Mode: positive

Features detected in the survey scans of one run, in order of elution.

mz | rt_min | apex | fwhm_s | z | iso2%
242.282 | 5.79 | 7.4e3 | 4 | 1 | -
308.616 | 5.80 | 2.5e4 | 7 | 2 | -
494.727 | 5.80 | 2.4e4 | 4 | - | -
267.648 | 5.80 | 1.3e4 | 4 | - | -
532.275 | 5.80 | 1.2e4 | 6 | 1 | -
476.313 | 5.80 | 1.2e4 | 7 | - | -
457.231 | 5.80 | 1.0e4 | 5 | - | -
601.280 | 5.80 | 7.0e3 | 5 | 1 | -
494.845 | 5.80 | 6.2e3 | 1 | - | -
258.650 | 5.80 | 2.0e4 | 7 | 2 | -
513.298 | 5.80 | 1.9e4 | 5 | 2 | -
595.266 | 5.80 | 1.5e4 | 7 | 1 | -
300.626 | 5.80 | 9.4e3 | 8 | 2 | -
562.299 | 5.80 | 6.8e3 | 7 | 1 | -
317.112 | 5.80 | 6.7e3 | 8 | 2 | -
268.636 | 5.80 | 4.7e3 | 7 | - | -
257.634 | 5.80 | 3.5e3 | 5 | - | -
240.099 | 5.80 | 3.5e3 | 3 | - | -
300.629 | 5.81 | 8.8e3 | 4 | 2 | -
255.193 | 5.82 | 2.5e4 | 3 | 1 | -
504.306 | 5.82 | 5.4e3 | 3 | - | -
258.653 | 5.83 | 1.5e4 | 4 | 2 | -
260.641 | 5.83 | 7.7e3 | 3 | - | -
258.278 | 5.83 | 6.7e3 | 3 | 1 | -
518.317 | 5.83 | 1.0e4 | 6 | - | -
304.301 | 5.83 | 7.1e3 | 3 | 1 | -
275.644 | 5.84 | 1.6e4 | 8 | 2 | -
239.966 | 5.84 | 6.0e3 | 4 | - | -
259.651 | 5.84 | 3.8e3 | 7 | - | -
505.309 | 5.84 | 3.7e3 | 5 | 1 | -
277.236 | 5.84 | 9.1e3 | 3 | 1 | -
322.296 | 5.84 | 5.8e3 | 3 | 1 | -
317.617 | 5.84 | 4.2e3 | 5 | - | -
321.263 | 5.85 | 1.9e4 | 3 | - | -
256.299 | 5.85 | 4.2e3 | 4 | - | -
276.143 | 5.85 | 3.9e3 | 5 | - | -
366.321 | 5.85 | 3.8e3 | 3 | - | -
325.197 | 5.85 | 3.4e3 | 3 | - | -
527.130 | 5.86 | 5.6e3 | 4 | 1 | -
511.157 | 5.86 | 1.2e4 | 3 | 1 | -
478.292 | 5.88 | 2.5e4 | 3 | 1 | -
473.201 | 5.88 | 4.2e3 | 3 | - | -
337.273 | 5.88 | 1.2e4 | 3 | 1 | -
415.353 | 5.89 | 1.9e4 | 3 | 1 | -
502.292 | 5.90 | 1.3e4 | 3 | 1 | -
568.339 | 5.90 | 9.3e3 | 3 | - | -
526.304 | 5.90 | 7.0e3 | 2 | 2 | -
271.656 | 5.90 | 7.0e3 | 4 | - | -
621.282 | 5.90 | 5.0e3 | 3 | 1 | -
361.271 | 5.90 | 4.8e3 | 5 | - | -
604.292 | 5.91 | 1.2e4 | 3 | 1 | -
520.575 | 5.91 | 1.0e4 | 2 | - | -
271.660 | 5.91 | 7.5e3 | 3 | - | -
321.624 | 5.91 | 7.4e3 | 3 | 2 | -
319.193 | 5.91 | 5.6e3 | 3 | 1 | -
313.634 | 5.91 | 3.4e3 | 3 | 2 | -
236.999 | 5.91 | 3.7e3 | 7 | - | -
566.325 | 5.92 | 5.3e3 | 2 | 1 | -
291.646 | 5.92 | 1.1e4 | 2 | 2 | -
291.196 | 5.92 | 8.1e3 | 3 | - | -
440.275 | 5.93 | 5.6e3 | 3 | 1 | -
442.355 | 5.94 | 1.0e4 | 4 | 1 | -
184.003 | 5.94 | 9.4e3 | 5 | - | -
442.350 | 5.94 | 1.1e4 | 4 | 1 | -
239.966 | 5.95 | 6.7e3 | 7 | - | -
482.551 | 5.96 | 1.8e4 | 2 | - | -
566.275 | 5.96 | 1.5e4 | 3 | 1 | -
269.643 | 5.96 | 1.0e4 | 2 | 2 | -
302.616 | 5.96 | 9.2e3 | 3 | 2 | -
436.282 | 5.96 | 7.0e3 | 3 | - | -
215.092 | 5.96 | 4.9e3 | 68 | - | -
583.268 | 5.96 | 4.6e3 | 3 | - | -
464.316 | 5.96 | 4.0e3 | 3 | - | -
269.647 | 5.96 | 1.2e4 | 3 | 2 | -
231.907 | 5.96 | 4.7e3 | 8 | - | -
503.186 | 5.97 | 3.4e3 | 2 | 1 | -
165.046 | 5.97 | 4.1e3 | 19 | - | -
125.082 | 5.97 | 3.5e3 | 7 | - | -
635.250 | 5.97 | 3.5e3 | 3 | 1 | -
579.289 | 5.98 | 4.9e3 | 5 | 1 | -
275.644 | 5.98 | 5.3e3 | 2 | - | -
652.287 | 5.98 | 3.7e3 | 2 | 1 | -
524.276 | 5.99 | 9.1e3 | 3 | - | -
361.271 | 5.99 | 7.5e3 | 4 | 1 | -
267.139 | 5.99 | 6.9e3 | 5 | - | -
457.229 | 5.99 | 5.9e3 | 3 | 1 | -
337.274 | 5.99 | 2.1e4 | 3 | 1 | -
478.514 | 5.99 | 1.8e4 | 2 | - | -
460.281 | 5.99 | 1.7e4 | 3 | 1 | -
603.292 | 5.99 | 1.6e4 | 3 | - | -
497.197 | 5.99 | 1.1e4 | 3 | 1 | -
479.186 | 5.99 | 1.1e4 | 3 | - | -
659.246 | 5.99 | 9.5e3 | 4 | 1 | -
250.634 | 5.99 | 5.5e3 | 3 | 1 | -
455.186 | 6.00 | 1.1e4 | 4 | 1 | -
325.322 | 6.00 | 9.0e3 | 3 | 1 | -
518.291 | 6.01 | 2.1e4 | 3 | 2 | -
508.340 | 6.01 | 1.3e4 | 4 | 1 | -
530.793 | 6.01 | 5.8e3 | 3 | - | -
537.259 | 6.01 | 3.9e3 | 3 | 2 | -
563.309 | 6.01 | 3.8e3 | 3 | 2 | -
188.920 | 6.01 | 1.1e4 | 2 | - | -
101.950 | 6.01 | 8.9e3 | 1 | - | -
231.910 | 6.01 | 8.4e3 | 3 | - | -
273.956 | 6.01 | 5.9e3 | 1 | - | -
457.398 | 6.02 | 1.7e4 | 3 | 1 | -
544.576 | 6.02 | 1.0e4 | 2 | - | -
288.635 | 6.02 | 9.6e3 | 4 | - | -
589.791 | 6.02 | 7.0e3 | 3 | 1 | -
333.621 | 6.02 | 5.2e3 | 4 | 2 | -
507.242 | 6.02 | 5.0e3 | 3 | - | -
610.307 | 6.02 | 4.6e3 | 3 | 1 | -
287.131 | 6.02 | 3.9e3 | 3 | - | -
642.247 | 6.02 | 3.9e3 | 3 | - | -
506.736 | 6.02 | 3.7e3 | 3 | - | -
548.297 | 6.02 | 3.5e3 | 3 | - | -
551.311 | 6.02 | 2.3e4 | 2 | 2 | -
627.295 | 6.02 | 2.2e4 | 3 | 1 | -
521.985 | 6.02 | 2.0e4 | 2 | - | -
313.634 | 6.02 | 1.5e4 | 4 | 2 | -
330.120 | 6.02 | 1.5e4 | 3 | 1 | -
531.325 | 6.02 | 1.3e4 | 3 | 2 | -
184.072 | 6.02 | 1.3e4 | 2 | - | -
550.302 | 6.02 | 1.2e4 | 3 | 2 | -
588.314 | 6.02 | 1.2e4 | 3 | 1 | -
459.355 | 6.02 | 1.2e4 | 4 | - | -
372.528 | 6.02 | 1.0e4 | 3 | 3 | -
281.645 | 6.02 | 1.0e4 | 4 | - | -
319.195 | 6.02 | 9.3e3 | 4 | 1 | -
798.976 | 6.02 | 8.7e3 | 2 | - | -
240.099 | 6.02 | 8.3e3 | 3 | - | -
314.306 | 6.02 | 8.3e3 | 3 | 1 | -
279.951 | 6.02 | 8.2e3 | 2 | - | -
581.798 | 6.02 | 7.6e3 | 3 | 2 | -
330.617 | 6.02 | 6.9e3 | 4 | - | -
626.272 | 6.02 | 6.0e3 | 4 | - | -
308.622 | 6.02 | 5.4e3 | 4 | - | -
505.792 | 6.02 | 4.7e3 | 4 | 2 | -
689.257 | 6.02 | 3.7e3 | 4 | 1 | -
801.975 | 6.02 | 3.7e3 | 2 | 2 | -
558.789 | 6.02 | 3.5e3 | 3 | - | -
576.260 | 6.02 | 3.5e3 | 4 | 1 | -
338.113 | 6.02 | 3.5e3 | 5 | 2 | -
367.198 | 6.02 | 3.4e3 | 3 | 3 | -
327.075 | 6.03 | 4.5e3 | 3 | - | -
316.607 | 6.03 | 4.0e3 | 4 | 2 | -
287.632 | 6.03 | 3.5e3 | 3 | - | -
594.264 | 6.03 | 3.4e3 | 4 | - | -
327.082 | 6.03 | 4.0e3 | 4 | - | -
436.284 | 6.04 | 2.4e4 | 5 | 1 | 5
364.319 | 6.05 | 4.9e3 | 3 | 1 | -
272.933 | 6.05 | 4.6e3 | 4 | - | -
472.341 | 6.05 | 4.9e3 | 3 | 1 | -
246.125 | 6.07 | 6.9e3 | 14 | - | -
118.065 | 6.08 | 1.4e4 | 77 | - | -
126.989 | 6.08 | 3.7e3 | 18 | - | -
468.370 | 6.09 | 3.5e3 | 3 | - | -
185.115 | 6.09 | 5.3e3 | 15 | - | -
231.907 | 6.09 | 4.1e3 | 3 | - | -
330.336 | 6.10 | 1.2e4 | 3 | 1 | -
184.003 | 6.10 | 9.1e3 | 6 | - | -
491.245 | 6.10 | 8.7e3 | 30 | - | -
466.293 | 6.10 | 2.3e4 | 3 | 1 | -
475.278 | 6.10 | 6.8e3 | 30 | - | -
386.325 | 6.10 | 6.7e3 | 3 | 1 | -
236.999 | 6.10 | 3.6e3 | 14 | - | -
252.623 | 6.10 | 3.5e3 | 3 | - | -
369.351 | 6.11 | 1.3e4 | 49 | - | -
239.966 | 6.11 | 6.4e3 | 6 | - | -
337.104 | 6.11 | 3.6e3 | 15 | - | -
125.087 | 6.11 | 3.5e3 | 5 | - | -
235.169 | 6.12 | 1.8e4 | 3 | - | -
435.286 | 6.12 | 2.0e4 | 32 | - | -
605.550 | 6.12 | 5.2e3 | 104 | - | -
271.660 | 6.12 | 4.3e3 | 3 | - | -
592.291 | 6.13 | 7.8e3 | 3 | 1 | -
246.125 | 6.13 | 7.2e3 | 10 | - | -
504.307 | 6.13 | 5.3e3 | 3 | - | -
315.623 | 6.13 | 4.7e3 | 3 | 2 | -
508.570 | 6.13 | 4.6e3 | 2 | - | -
363.289 | 6.13 | 4.5e3 | 3 | - | -
528.306 | 6.13 | 6.8e3 | 2 | - | -
125.082 | 6.13 | 3.6e3 | 8 | - | -
376.330 | 6.14 | 6.6e3 | 3 | 1 | -
246.623 | 6.14 | 1.3e4 | 3 | - | -
452.275 | 6.14 | 8.6e3 | 3 | 1 | -
492.243 | 6.14 | 7.1e3 | 4 | 1 | -
449.200 | 6.14 | 5.1e3 | 3 | - | -
570.353 | 6.15 | 2.1e4 | 3 | 1 | -
304.654 | 6.15 | 5.8e3 | 3 | 2 | -
546.354 | 6.15 | 2.6e4 | 3 | 1 | -
286.310 | 6.15 | 1.9e4 | 3 | 1 | -
268.301 | 6.15 | 1.1e4 | 3 | - | -
292.657 | 6.15 | 7.5e3 | 2 | - | -
568.336 | 6.15 | 7.0e3 | 3 | 1 | -
165.991 | 6.16 | 3.8e3 | 5 | - | -
506.359 | 6.16 | 3.7e3 | 3 | - | -
279.233 | 6.16 | 1.9e4 | 4 | - | -
356.526 | 6.16 | 6.5e3 | 2 | - | -
527.312 | 6.16 | 5.0e3 | 3 | 2 | -
